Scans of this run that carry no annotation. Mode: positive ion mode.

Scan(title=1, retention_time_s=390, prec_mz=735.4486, productMz=np.array([85.0829,87.0408,183.0628,242.0691,260.9657,288.9165,320.2188,406.3357,473.2758,513.4207,543.0881,558.0343,617.5527,631.3922,632.6992,668.7610,695.6337,715.4677,721.1780,732.5078,733.4933,735.4519]), ab=np.array([8,11,7,6,8,6,5,5,6,6,10,6,9,6,6,11,7,9,6,13,6,100]))

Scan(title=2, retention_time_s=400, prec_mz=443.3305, productMz=np.array([205.1592,254.8120,257.1588,318.8904,339.2830,385.2867,398.1367,399.1985,399.2659,421.8692,441.2617,441.3255,443.3351]), ab=np.array([6,5,12,4,5,9,6,6,7,7,10,7,100]))

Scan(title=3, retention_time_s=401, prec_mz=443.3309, productMz=np.array([80.9497,142.9494,205.8770,207.1605,264.7964,384.1286,385.2751,408.8768,415.0662,443.3345]), ab=np.array([12,4,6,6,8,5,6,7,7,100]))

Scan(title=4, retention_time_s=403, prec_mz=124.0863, productMz=np.array([80.0456,81.0694,124.0847]), ab=np.array([6,9,100]))

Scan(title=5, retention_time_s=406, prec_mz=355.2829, productMz=np.array([83.0835,85.0463,97.0459,99.0434,125.1276,131.0813,145.0866,151.0728,220.1246,242.8623,263.1815,313.2911,315.3058,330.9678,331.3008,332.1581,332.3045,333.0316,338.2245,350.3158,353.2776,355.2792]), ab=np.array([3,3,4,5,2,3,3,3,2,3,4,10,5,7,27,4,3,2,4,2,3,100]))

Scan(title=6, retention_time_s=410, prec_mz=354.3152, productMz=np.array([79.0041,83.0793,93.0368,95.0149,107.0512,109.0988,131.0916,135.0797,167.1286,173.1349,223.0834,229.1944,254.2786,263.2379,268.2585,313.2961,328.8561,331.2445,331.3040,332.3108,349.3053,354.3156]), ab=np.array([18,13,20,30,24,11,14,20,14,16,22,16,14,18,15,41,18,12,77,49,14,100]))

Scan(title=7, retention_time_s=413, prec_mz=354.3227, productMz=np.array([76.0297,85.0413,95.0118,97.0988,113.0596,115.1153,125.0753,135.0850,139.1412,218.1271,313.2875,326.7543,330.8160,331.2999,333.2690,349.2942,350.3225,352.2109]), ab=np.array([18,24,20,23,17,22,16,18,22,20,88,22,17,100,15,16,26,25]))

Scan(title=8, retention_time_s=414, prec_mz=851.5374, productMz=np.array([137.0804,325.2686,373.0904,384.2279,406.7422,486.6902,493.3036,530.3323,588.0113,701.8156,710.4594,713.4169,732.9101,748.4775,760.5219,771.3806,805.5512,807.5170,846.8212,848.5901,849.5872,851.5339]), ab=np.array([9,7,5,8,7,6,9,6,5,6,6,5,5,5,6,5,9,9,6,12,5,100]))

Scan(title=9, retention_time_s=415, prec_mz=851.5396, productMz=np.array([87.0397,117.0695,168.0755,169.0772,201.0561,341.1983,370.2187,393.9901,467.7722,475.0265,517.1633,663.3174,690.4575,691.7025,751.7280,775.3868,805.5172,806.5276,810.0570,839.4835,847.5945,851.5302]), ab=np.array([6,7,4,4,5,5,6,6,5,4,5,4,5,4,4,7,18,9,5,4,4,100]))

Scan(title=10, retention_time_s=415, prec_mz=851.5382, productMz=np.array([135.1161,233.1665,355.2746,398.8637,469.2343,494.7994,511.3441,526.0927,526.9953,650.9730,677.0233,705.4479,729.5318,747.4949,805.5241,807.5364,847.4471,847.5807,848.5961,849.2878,849.6412,851.5402]), ab=np.array([6,5,4,5,4,4,6,5,5,4,7,6,4,5,19,5,6,9,15,5,5,100]))

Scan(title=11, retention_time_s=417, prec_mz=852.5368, productMz=np.array([129.0668,133.0984,240.1615,282.2828,295.0413,495.2511,546.2963,637.6025,686.8510,741.0901,741.6920,788.5496,805.4956,805.5477,806.5130,807.5188,848.9958,849.4412,849.5703,852.5432]), ab=np.array([9,16,14,12,8,14,9,11,8,8,19,13,11,18,11,9,8,16,13,100]))

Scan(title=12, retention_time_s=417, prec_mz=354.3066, productMz=np.array([89.0439,117.0721,121.0652,121.1087,127.0918,149.0178,163.0966,172.9345,181.1411,257.2303,313.2865,314.2888,331.2607,331.2997,331.3534,332.1692,332.2546,332.3103,333.2957,350.3112,352.1502,354.3108]), ab=np.array([15,16,16,19,13,12,16,16,19,16,23,44,15,100,19,18,14,31,34,14,16,50]))

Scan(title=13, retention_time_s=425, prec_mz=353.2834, productMz=np.array([85.0482,95.0847,96.0125,114.0766,117.0716,129.0740,129.9854,131.0865,139.1064,212.1985,271.0962,284.8090,306.8172,311.2877,313.2957,314.2837,328.8524,331.3007,332.3096,338.3166,338.3405,349.3143]), ab=np.array([10,7,9,7,7,10,16,28,8,6,8,11,12,6,31,7,8,100,13,9,12,7]))

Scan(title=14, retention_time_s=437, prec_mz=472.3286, productMz=np.array([85.0252,108.0890,217.9571,307.1088,309.0980,343.8362,344.0604,470.3246,472.3356]), ab=np.array([29,33,19,30,31,24,23,22,100]))

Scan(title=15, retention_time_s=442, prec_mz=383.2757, productMz=np.array([97.1000,128.1065,182.0657,271.1568,286.3134,319.2939,347.2869,362.2016,367.3441,381.3207,383.2750]), ab=np.array([7,9,5,5,4,4,7,6,5,11,100]))

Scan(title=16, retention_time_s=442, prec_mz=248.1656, productMz=np.array([124.0868,148.0862,165.1198,189.1218]), ab=np.array([100,6,8,12]))

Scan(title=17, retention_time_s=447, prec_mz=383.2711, productMz=np.array([128.1085,175.1313,179.0601,245.2240,280.7945,321.2004,339.3404,342.8085,359.3330,381.2084,381.3220,383.2742]), ab=np.array([8,7,5,4,7,7,5,7,9,11,12,100]))

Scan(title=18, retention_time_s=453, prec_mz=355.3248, productMz=np.array([75.0259,78.0042,79.0189,127.0977,129.0721,131.0870,147.0828,157.0972,181.1953,200.8943,209.1858,237.1053,310.3043,313.2907,314.2980,331.2994,332.3094,338.2764,350.3129,353.1670,353.2587,355.3201]), ab=np.array([12,8,8,15,8,11,17,7,9,8,7,8,8,25,6,100,33,8,10,6,9,22]))

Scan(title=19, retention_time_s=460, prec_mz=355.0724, productMz=np.array([77.0033,79.0213,91.0373,97.0928,113.0518,113.0745,117.0713,127.0896,131.0870,193.1864,275.2728,289.2531,293.1392,304.3136,313.2908,314.2992,331.3030,332.3048,338.3477,349.2253,349.3230,353.2715]), ab=np.array([22,11,8,9,9,8,21,10,16,8,8,9,8,8,51,7,100,43,19,11,15,9]))

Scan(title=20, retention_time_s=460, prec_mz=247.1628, productMz=np.array([107.0637,124.0859,125.0884,165.1148,189.1116,204.1213,221.1493,247.1645]), ab=np.array([6,100,4,11,5,4,6,19]))

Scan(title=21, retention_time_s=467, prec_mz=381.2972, productMz=np.array([83.0838,172.1453,273.1177,321.3102,338.3345,346.0547,363.2741,379.1635,381.2960]), ab=np.array([5,11,5,6,32,6,6,13,100]))

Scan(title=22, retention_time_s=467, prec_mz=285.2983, productMz=np.array([88.0769,102.0900,135.1663,156.0117,221.8642,229.2098,247.1098,285.2945]), ab=np.array([14,22,15,10,13,14,19,100]))

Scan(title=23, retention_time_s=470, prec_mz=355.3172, productMz=np.array([75.0255,77.0006,93.0356,95.0160,95.0824,101.0380,117.0694,131.0842,147.0779,149.1380,197.0158,205.1569,311.1702,313.2905,314.2946,331.3029,332.3086,333.3066,339.3447,349.3113,353.2805,355.3198]), ab=np.array([7,9,9,12,4,5,5,13,8,4,6,5,4,13,9,100,29,5,4,9,13,20]))

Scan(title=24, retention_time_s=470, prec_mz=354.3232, productMz=np.array([75.0250,99.0665,108.9775,115.0556,117.0693,127.0910,129.0709,131.0881,132.0871,139.1418,145.1037,295.2846,310.3177,313.2909,314.3040,331.1716,331.2660,331.3019,332.3036,333.3014,349.3046,354.3194]), ab=np.array([6,5,4,4,9,6,6,5,4,4,5,6,6,15,6,4,6,100,9,9,10,38]))

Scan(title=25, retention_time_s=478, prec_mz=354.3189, productMz=np.array([77.0049,93.0328,95.0151,96.0138,101.0411,107.0504,113.0790,125.1387,139.1464,147.0824,149.1002,213.1111,265.2282,282.2944,293.8299,313.2911,318.0219,331.2995,331.3347,332.3041,349.3063,354.3164]), ab=np.array([10,7,10,7,7,13,10,13,11,9,14,8,9,8,7,51,8,100,8,24,9,51]))

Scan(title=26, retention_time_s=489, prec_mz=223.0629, productMz=np.array([113.9405,137.9680,153.9621,155.9730,156.9827,159.9431,164.9842,187.1438,190.9964,192.9962,194.9949,200.9734,205.1944,207.0306,207.1229,223.0607]), ab=np.array([15,29,19,35,20,14,17,21,23,15,28,42,18,27,30,100]))

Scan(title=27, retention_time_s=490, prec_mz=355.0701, productMz=np.array([75.0249,77.0038,89.0707,95.0165,101.0435,113.0753,117.0721,129.0729,132.0918,145.1055,147.0848,149.0922,199.0924,245.1943,295.2826,310.3077,313.2936,331.3039,332.2999,333.2957,349.3099,355.0655]), ab=np.array([12,10,13,15,23,12,18,10,16,10,25,9,10,12,10,18,60,100,27,24,14,14]))

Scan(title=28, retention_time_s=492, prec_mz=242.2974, productMz=np.array([85.1021,99.1156,100.1104,139.1099,223.0605]), ab=np.array([100,38,12,16,13]))

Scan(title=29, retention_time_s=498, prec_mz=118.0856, productMz=np.array([95.5087,99.0409,100.0757,118.0857]), ab=np.array([10,6,6,100]))

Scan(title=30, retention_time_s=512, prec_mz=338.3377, productMz=np.array([79.0597,85.0997,95.0843,97.1000,100.0784,111.0785,114.0900,139.1080,139.1333,143.1235,149.1339,198.1921,212.2010,237.2589,244.9711,254.2408,267.1729,303.3054,321.2867,322.3190,335.8730,338.3426]), ab=np.array([6,3,3,4,5,4,4,6,6,5,5,7,4,4,4,4,4,7,5,4,3,100]))

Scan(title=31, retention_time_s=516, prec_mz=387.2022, productMz=np.array([82.0051,99.0769,117.0953,122.0916,129.0899,167.0596,181.1987,216.1525,223.0596,229.0789,282.2750,312.1393,313.1210,339.2538,339.3456,341.1949,369.0640,372.0950,385.2551,385.3074,385.3587,387.1984]), ab=np.array([11,7,13,7,9,6,7,6,6,9,6,6,5,8,17,6,11,6,38,18,6,100]))

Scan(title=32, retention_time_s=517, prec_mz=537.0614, productMz=np.array([125.0906,146.1094,187.1216,199.0576,199.1281,203.1252,225.0498,233.1698,242.1080,281.2977,282.2787,283.2850,299.0634,299.3044,301.1621,341.6774,355.0684,355.1927,355.3079,370.3320,371.1095,372.0915]), ab=np.array([9,9,12,10,8,9,9,8,8,12,100,14,13,19,8,9,10,8,8,8,9,8]))

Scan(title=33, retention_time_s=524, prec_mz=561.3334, productMz=np.array([87.0437,90.9748,173.0920,190.8999,192.8995,203.1092,255.1481,281.2911,282.2791,305.0760,310.3095,328.3459,335.2059,442.7429,457.2838,467.2954,515.3156,542.3882,557.2990,559.3834,559.5152,561.3279]), ab=np.array([9,13,8,7,11,7,7,8,24,6,13,8,14,8,9,6,15,7,8,100,16,44]))

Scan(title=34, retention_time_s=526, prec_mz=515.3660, productMz=np.array([87.0421,178.9497,179.0983,188.9073,228.2289,283.1318,283.2640,284.2673,290.8299,291.8266,303.1613,347.1731,371.1392,395.2691,397.2291,427.2551,468.0314,474.3756,512.3774,512.4990,513.2286]), ab=np.array([92,64,67,72,100,56,53,94,47,72,78,58,58,56,67,44,78,53,58,58,47]))

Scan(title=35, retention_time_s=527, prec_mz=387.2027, productMz=np.array([105.0681,215.1172,269.2612,301.1008,309.1544,322.3051,341.1856,369.0793,369.2978,371.2367,385.2608,385.3065,387.1979]), ab=np.array([7,10,6,7,10,9,7,11,5,7,22,7,100]))

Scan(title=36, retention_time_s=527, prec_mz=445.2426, productMz=np.array([106.0187,108.0891,121.0248,131.0537,157.1246,180.1233,212.1603,233.9451,245.2239,263.2774,285.8067,309.2504,342.9933,353.2293,359.0250,399.2342,400.2351,425.2974,429.0923,431.0822,443.3265,445.2401]), ab=np.array([6,8,7,5,8,5,5,5,6,5,5,5,12,6,8,6,9,6,6,9,24,100]))

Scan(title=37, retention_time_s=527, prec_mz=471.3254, productMz=np.array([85.1009,91.0623,177.0909,191.9044,193.1228,216.1038,230.1444,239.1790,284.8297,307.1948,336.2994,371.2906,468.3265,469.2449,469.4095,471.3289]), ab=np.array([7,4,5,5,4,5,6,5,7,6,5,10,8,4,5,100]))

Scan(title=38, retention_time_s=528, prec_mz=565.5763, productMz=np.array([117.0915,133.0617,219.1789,255.1686,264.2740,281.3018,282.2779,283.2846,284.2942,291.2124,299.3086,310.3089,311.3172,312.3256,327.3317,460.0457,530.5203,562.3278,562.3698,563.3293,563.3835,565.5738]), ab=np.array([10,11,8,10,10,11,100,18,11,9,11,89,16,8,11,9,10,14,9,20,20,100]))

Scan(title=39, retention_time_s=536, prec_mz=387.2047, productMz=np.array([80.9479,90.9796,109.0635,125.0799,161.1334,209.0984,225.0383,283.1002,283.1481,295.1828,300.1470,321.0555,325.2721,330.9685,340.3458,341.1935,385.1318,385.2868,385.3438]), ab=np.array([23,42,29,28,20,23,23,22,19,22,23,19,19,25,24,100,23,40,22]))

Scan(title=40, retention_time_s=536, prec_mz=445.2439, productMz=np.array([107.9686,125.0946,137.1333,138.0548,201.1620,203.1398,242.1436,276.1132,290.0707,291.1893,383.1606,399.2350,401.3246,405.3677,417.3627,429.0666,443.2972,443.3342,445.2412]), ab=np.array([8,8,6,9,7,8,5,10,10,6,8,39,7,8,6,8,14,24,100]))

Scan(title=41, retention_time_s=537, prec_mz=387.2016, productMz=np.array([147.0668,183.1167,184.8836,205.1045,284.1564,303.2350,322.3161,338.3287,341.1919,372.2303,385.1370,385.1821,385.2520,385.3947,387.1979]), ab=np.array([10,5,6,7,7,7,5,6,11,7,5,7,37,4,100]))

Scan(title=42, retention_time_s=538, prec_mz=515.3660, productMz=np.array([124.0874,180.8720,186.9272,190.8991,191.8935,216.0988,269.8514,311.3009,352.8038,353.7293,429.2689,436.2674,443.3698,462.1898,477.2768,486.3577,496.3897,512.3745,512.5076,513.4279,513.5037,515.3586]), ab=np.array([8,5,4,6,5,5,5,6,5,11,7,4,4,5,5,6,5,5,25,9,7,100]))

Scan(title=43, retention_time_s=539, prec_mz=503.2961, productMz=np.array([87.0431,146.1125,153.9997,162.9008,173.0981,247.9085,261.1728,264.2365,321.2785,353.2318,387.0558,457.2760,500.2670,500.3440,501.3353]), ab=np.array([82,85,44,62,97,54,59,44,85,59,44,100,56,44,92]))

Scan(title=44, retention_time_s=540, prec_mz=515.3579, productMz=np.array([129.0923,157.1180,177.1131,186.9434,190.8929,203.1216,214.1352,232.0374,279.2347,283.2632,290.8055,327.2042,348.1753,391.0584,470.2617,470.3289,475.8157,496.3428,512.5145,513.3394,513.4278,515.3525]), ab=np.array([5,6,15,6,5,5,6,5,5,5,4,7,7,6,4,4,5,4,20,10,7,100]))

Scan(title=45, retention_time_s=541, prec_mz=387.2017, productMz=np.array([110.0342,204.0776,223.0536,227.0928,339.3543,340.3493,340.8673,341.1876,369.3421,385.0612,385.1761,385.2519,387.1997]), ab=np.array([7,5,6,7,12,5,9,14,8,6,8,24,100]))

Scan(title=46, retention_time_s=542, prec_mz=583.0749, productMz=np.array([81.0301,87.0437,118.0896,175.0797,186.9619,208.9919,215.1424,249.8999,282.2851,298.8070,299.3058,311.3091,330.2039,342.1994,412.9738,419.1238,466.3137,505.3622,535.5170,557.9948,580.5469,581.5190]), ab=np.array([28,29,35,27,31,28,93,51,42,29,64,27,33,31,25,100,36,30,25,31,31,57]))

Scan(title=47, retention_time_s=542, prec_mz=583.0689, productMz=np.array([81.0307,87.0453,99.0816,117.0888,118.0870,124.0348,203.1294,233.1758,274.2087,280.2562,283.2845,308.3018,309.2964,324.3101,331.7245,438.2875,473.4108,579.5035,579.5441,580.5434,581.3262,581.4771]), ab=np.array([81,38,51,50,38,47,46,82,60,78,85,100,40,47,50,46,38,49,49,49,38,44]))

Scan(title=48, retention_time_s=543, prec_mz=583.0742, productMz=np.array([115.0724,117.0896,129.0686,175.1375,190.8859,204.1492,238.1067,241.0477,248.1610,248.8548,273.1819,280.2617,303.1622,311.3142,324.2866,341.3123,351.2399,388.2356,475.1872,535.5262,579.4236,581.2573]), ab=np.array([34,100,43,33,35,42,33,33,77,34,44,58,35,35,95,44,59,35,41,61,43,68]))

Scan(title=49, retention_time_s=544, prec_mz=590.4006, productMz=np.array([81.0299,117.0925,123.0759,145.9002,146.1116,175.1322,310.3080,319.2100,363.0655,389.2617,438.2886,531.2488,547.2723,587.4110,587.4745,587.5524,587.6583,588.3060,588.3956,588.5507,588.8983,590.3998]), ab=np.array([5,11,3,3,4,4,8,4,5,4,4,5,3,9,6,100,4,4,14,55,5,18]))

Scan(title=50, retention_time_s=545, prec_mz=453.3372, productMz=np.array([183.9469,187.0350,187.9931,215.1383,243.0326,249.2122,264.9828,415.1920,423.3114,435.0488,449.2026,450.9891,451.1067,451.2844,453.3314]), ab=np.array([5,28,5,5,4,3,4,4,3,5,4,6,4,9,100]))

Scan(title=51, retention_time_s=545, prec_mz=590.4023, productMz=np.array([158.0679,186.1162,215.1499,223.0921,227.1877,244.1666,273.1826,309.3258,310.2626,310.3091,363.0515,475.1871,476.1818,531.2500,532.1450,587.3085,587.4450,587.4940,587.5491,588.3983,588.5505,590.4023]), ab=np.array([4,4,4,4,4,8,6,5,4,22,4,6,4,6,4,4,4,10,100,6,48,29]))

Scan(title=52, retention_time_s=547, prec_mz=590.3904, productMz=np.array([87.0455,109.0290,117.0915,140.0708,214.1342,214.9714,233.1751,287.0850,310.3213,340.2412,342.2399,422.1709,429.2869,554.7905,561.6591,576.8441,587.0601,587.3025,587.5500,588.3865,588.4773,588.5552]), ab=np.array([2,3,8,2,2,2,5,3,5,2,2,3,2,4,3,4,3,3,100,3,3,33]))

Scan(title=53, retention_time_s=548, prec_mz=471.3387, productMz=np.array([75.0450,135.1208,189.0914,190.8975,239.1117,243.2826,251.0491,258.2543,277.2189,284.8237,318.2739,440.8464,443.1228,455.3374,468.2231,469.0316,469.2431,469.2846,469.3106,469.3922,471.3322]), ab=np.array([5,6,6,6,5,6,4,6,6,8,6,6,7,5,4,8,9,6,5,12,100]))

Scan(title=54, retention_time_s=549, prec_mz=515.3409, productMz=np.array([168.9236,181.9444,188.9095,206.9221,216.0983,248.9903,256.2593,283.2606,290.8379,319.1848,347.0566,362.7740,430.3719,464.0070,512.5121,513.3358,513.5013,513.5317]), ab=np.array([53,60,56,56,49,62,73,36,58,62,47,62,53,38,100,93,71,93]))

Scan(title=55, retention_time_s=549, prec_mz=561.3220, productMz=np.array([95.0877,117.0923,160.1072,166.1255,208.9122,235.7318,275.0624,281.2968,282.2798,283.2818,299.2998,309.3239,310.3100,327.3373,431.3471,460.4056,481.5476,498.9944,534.7136,559.3833,559.4958,561.3255]), ab=np.array([2,3,3,3,3,4,2,6,100,7,11,24,80,13,3,3,3,2,3,35,5,39]))

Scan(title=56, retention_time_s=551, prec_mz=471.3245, productMz=np.array([155.0855,265.1449,305.0865,307.1067,357.8401,380.0903,443.3555,451.3680,463.8627,467.6557,468.3481,468.3850]), ab=np.array([100,59,90,62,62,55,97,93,55,76,79,69]))

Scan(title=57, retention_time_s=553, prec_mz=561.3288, productMz=np.array([90.9784,99.0753,133.0861,155.1296,190.8988,198.0189,261.1727,262.2212,281.2921,282.2781,283.2750,299.1438,299.3084,309.3292,310.3091,311.3138,327.3354,515.3129,524.2856,559.3798,559.5189,561.3263]), ab=np.array([2,3,3,2,2,3,2,3,17,91,3,2,16,12,100,7,5,3,3,23,13,25]))

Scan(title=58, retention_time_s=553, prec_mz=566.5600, productMz=np.array([87.0404,100.9764,123.0833,166.1299,281.2955,282.2786,283.2821,284.2921,299.3082,300.3046,301.3159,309.3248,310.3099,311.3141,312.3127,327.3376,328.3411,547.5620,560.9101]), ab=np.array([1,2,2,1,17,100,26,1,16,3,1,20,81,23,3,19,2,1,1]))

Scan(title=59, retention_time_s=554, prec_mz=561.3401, productMz=np.array([100.8889,190.9008,209.1234,227.1296,281.2570,281.2979,282.2782,283.2815,285.0052,299.3068,307.9926,309.2198,309.3260,310.3090,311.3119,327.3386,350.7920,417.2357,438.0018,453.8357,559.3854,559.5048]), ab=np.array([4,3,3,2,2,9,100,3,2,13,2,2,23,81,7,16,2,2,2,2,19,9]))

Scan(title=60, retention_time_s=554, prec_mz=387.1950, productMz=np.array([80.9444,124.0825,205.1694,209.0128,251.1197,283.1502,322.2966,327.0085,339.3406,341.1976,341.2332,342.2012,372.2566,385.1632,385.2067,385.2553,385.3225]), ab=np.array([11,10,15,11,11,23,13,7,9,19,11,14,12,15,13,100,11]))

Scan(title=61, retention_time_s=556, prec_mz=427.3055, productMz=np.array([85.1030,165.0930,177.1093,189.0817,193.0832,207.0789,257.0987,284.0110,333.2448,359.0205,382.0303,385.1899,408.1481,408.3956,411.6833,425.2666,425.3247,425.3665,427.3013]), ab=np.array([5,5,5,4,4,5,4,6,8,6,7,4,5,6,4,4,6,4,100]))

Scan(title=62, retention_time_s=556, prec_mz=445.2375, productMz=np.array([105.0695,107.9626,125.9822,165.0932,187.1502,225.0420,275.0508,280.9724,331.3568,350.2628,359.0367,371.1782,385.2557,387.3491,399.2506,417.3348,442.0233,443.2941,443.3343,445.2419]), ab=np.array([5,8,4,5,5,5,6,4,7,4,3,5,3,4,5,4,4,10,24,100]))

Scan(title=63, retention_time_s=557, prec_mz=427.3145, productMz=np.array([93.0681,106.9626,137.0974,178.0943,249.1824,382.2728,424.4407,425.1790]), ab=np.array([100,81,38,43,36,60,40,40]))

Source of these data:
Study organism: Homo sapiens
Acquired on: maXis
Study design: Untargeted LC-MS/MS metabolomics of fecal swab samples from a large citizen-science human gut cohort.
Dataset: AmericanGut3K dataset
